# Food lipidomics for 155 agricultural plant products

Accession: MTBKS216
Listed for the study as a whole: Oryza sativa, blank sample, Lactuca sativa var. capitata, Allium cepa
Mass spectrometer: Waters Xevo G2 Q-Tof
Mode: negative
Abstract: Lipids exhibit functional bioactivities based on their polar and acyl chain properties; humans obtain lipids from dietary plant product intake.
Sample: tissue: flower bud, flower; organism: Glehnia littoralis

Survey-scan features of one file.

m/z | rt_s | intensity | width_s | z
141.8707 | 86 | 2.3e2 | 4 | -
187.8645 | 87 | 2.9e2 | 2 | -
187.8598 | 87 | 2.9e2 | 5 | -
322.7148 | 87 | 6.7e2 | 9 | -
293.1807 | 87 | 5.4e2 | 3 | -
144.8817 | 87 | 4.9e2 | 3 | -
257.8197 | 87 | 7.8e2 | 2 | -
106.0439 | 87 | 2.4e2 | 2 | -
255.8221 | 88 | 6.9e2 | 3 | -
220.8441 | 88 | 4.3e2 | 3 | -
132.8669 | 88 | 2.3e2 | 5 | -
210.9459 | 88 | 2.3e2 | 2 | -
263.8865 | 88 | 3.7e2 | 2 | -
261.8928 | 89 | 8.2e2 | 2 | -
160.8423 | 89 | 6.9e2 | 4 | -
679.3354 | 89 | 3.5e2 | 2 | -
293.1717 | 89 | 3.2e2 | 2 | -
136.0519 | 89 | 2.4e2 | 2 | -
144.8852 | 89 | 2.9e2 | 2 | -
199.8078 | 90 | 4.2e2 | 5 | -
142.8782 | 90 | 2.2e2 | 4 | -
255.8240 | 91 | 6.3e2 | 9 | -
109.0420 | 91 | 4.8e2 | 4 | -
324.7038 | 91 | 4.3e2 | 2 | -
297.8753 | 91 | 4.0e2 | 2 | -
144.8811 | 91 | 4.6e2 | 2 | -
134.8638 | 91 | 3.8e2 | 2 | -
148.0512 | 91 | 2.0e2 | 4 | -
158.9752 | 92 | 4.6e2 | 5 | -
102.9451 | 92 | 2.6e2 | 3 | -
341.0490 | 92 | 2.6e2 | 2 | -
191.0197 | 92 | 2.6e2 | 2 | -
263.8934 | 92 | 3.2e2 | 4 | -
325.1851 | 92 | 5.6e2 | 3 | -
259.8173 | 92 | 3.7e2 | 2 | -
136.0548 | 93 | 3.2e2 | 3 | -
119.0275 | 93 | 2.0e2 | 2 | -
261.8935 | 93 | 6.2e2 | 3 | -
339.9157 | 93 | 2.6e2 | 3 | -
144.9230 | 94 | 6.1e2 | 2 | -
160.8434 | 94 | 4.0e2 | 3 | -
796.1867 | 94 | 2.2e2 | 2 | -
107.0222 | 94 | 2.1e2 | 2 | -
134.8655 | 94 | 2.1e2 | 2 | -
320.7193 | 95 | 5.7e2 | 3 | -
158.9733 | 95 | 4.8e2 | 2 | -
195.8141 | 95 | 6.3e2 | 2 | -
303.9408 | 95 | 3.6e2 | 1 | -
191.0177 | 95 | 3.6e2 | 3 | -
217.8512 | 95 | 2.4e2 | 4 | -
130.0446 | 96 | 2.0e2 | 3 | -
667.0683 | 96 | 4.6e2 | 3 | -
339.9162 | 96 | 4.2e2 | 2 | -
101.9351 | 96 | 3.3e2 | 1 | -
295.2284 | 96 | 2.5e2 | 4 | -
297.8762 | 96 | 3.3e2 | 2 | -
299.0041 | 97 | 3.1e2 | 2 | -
476.2752 | 97 | 7.9e2 | 2 | -
322.7157 | 97 | 4.4e2 | 5 | -
223.8396 | 97 | 3.8e2 | 5 | -
187.8594 | 97 | 2.9e2 | 2 | -
259.8120 | 97 | 2.1e2 | 3 | -
160.8404 | 97 | 5.2e2 | 6 | -
109.0404 | 98 | 6.0e2 | 3 | -
144.8811 | 98 | 4.0e2 | 4 | -
318.7164 | 98 | 2.2e2 | 7 | -
141.8657 | 98 | 2.1e2 | 2 | -
259.8206 | 98 | 3.3e2 | 4 | -
324.7113 | 98 | 2.6e2 | 2 | -
142.8860 | 98 | 3.6e2 | 1 | -
162.8397 | 98 | 2.3e2 | 3 | -
148.0491 | 98 | 2.0e2 | 3 | -
134.0379 | 99 | 3.1e2 | 1 | -
107.0253 | 99 | 2.6e2 | 4 | -
135.9024 | 99 | 2.3e2 | 2 | -
125.8725 | 99 | 2.2e2 | 2 | -
565.3377 | 99 | 5.6e2 | 2 | -
605.3475 | 100 | 2.7e2 | 1 | -
667.0625 | 100 | 8.8e2 | 2 | -
121.0426 | 100 | 3.9e2 | 1 | -
257.8196 | 101 | 8.0e2 | 3 | -
162.8375 | 101 | 3.6e2 | 2 | -
320.7153 | 101 | 5.6e2 | 9 | -
158.9744 | 101 | 7.4e2 | 4 | -
322.7106 | 101 | 4.7e2 | 5 | -
142.8805 | 101 | 2.7e2 | 3 | -
303.9452 | 101 | 2.2e2 | 2 | -
263.8886 | 102 | 2.9e2 | 4 | -
124.0546 | 102 | 2.3e2 | 3 | -
257.1553 | 102 | 9.1e2 | 3 | -
257.8161 | 102 | 4.8e2 | 3 | -
158.9777 | 102 | 4.5e2 | 2 | -
259.8149 | 102 | 4.4e2 | 4 | -
324.7162 | 102 | 3.3e2 | 2 | -
255.8240 | 102 | 8.7e2 | 7 | -
195.8148 | 102 | 8.6e2 | 2 | -
258.1557 | 102 | 3.7e2 | 2 | -
206.9718 | 102 | 2.8e2 | 1 | -
189.8586 | 102 | 2.4e2 | 3 | -
339.9153 | 103 | 2.0e2 | 2 | -
